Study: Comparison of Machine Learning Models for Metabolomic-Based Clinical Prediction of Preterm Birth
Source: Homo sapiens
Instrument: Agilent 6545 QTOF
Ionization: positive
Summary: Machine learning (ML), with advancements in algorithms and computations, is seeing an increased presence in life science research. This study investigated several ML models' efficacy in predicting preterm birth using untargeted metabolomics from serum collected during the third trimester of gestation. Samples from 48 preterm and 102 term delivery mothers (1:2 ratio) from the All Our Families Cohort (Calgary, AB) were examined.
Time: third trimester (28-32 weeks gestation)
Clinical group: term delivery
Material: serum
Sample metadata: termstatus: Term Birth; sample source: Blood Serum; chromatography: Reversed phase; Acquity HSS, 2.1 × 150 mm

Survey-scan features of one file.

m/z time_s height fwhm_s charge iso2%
423.197 465 3.2e3 4 1 -
68.993 465 2.8e3 123 - -
184.590 465 1.9e3 4 2 -
333.164 465 1.4e3 4 1 -
208.134 465 1.3e3 4 - -
164.077 465 1.1e3 3 - -
281.172 465 1.3e3 25 - -
180.102 465 1.2e3 3 - -
329.194 466 9.6e2 4 - -
61.007 466 8.7e2 55 - -
122.964 467 1.1e3 122 - -
255.167 467 3.4e3 4 1 -
263.161 468 2.6e3 8 1 -
214.252 468 1.2e3 9 - -
244.263 468 5.4e3 4 1 -
125.986 469 4.2e3 123 - -
96.960 469 1.1e3 123 - -
283.151 469 1.8e3 4 - -
172.169 469 1.6e3 4 - -
313.161 469 1.4e3 3 - -
229.272 469 1.2e3 7 - -
142.976 470 1.1e3 119 - -
304.283 470 2.1e3 4 - -
405.187 470 1.8e3 3 1 -
255.065 470 9.8e2 3 - -
339.177 470 8.0e2 5 - -
180.136 471 2.1e3 4 - -
618.439 471 7.5e2 11 - -
667.418 471 1.1e3 13 1 -
253.177 471 9.8e2 5 - -
483.255 471 5.5e3 4 1 -
101.950 471 1.5e3 110 - -
247.166 471 1.3e3 4 - -
147.030 471 1.2e3 132 - -
574.413 471 1.1e3 13 1 -
209.114 471 8.8e2 11 - -
443.262 471 8.2e2 4 - -
393.187 472 1.5e3 4 1 -
251.124 472 1.4e3 7 - -
250.114 472 1.3e3 4 - -
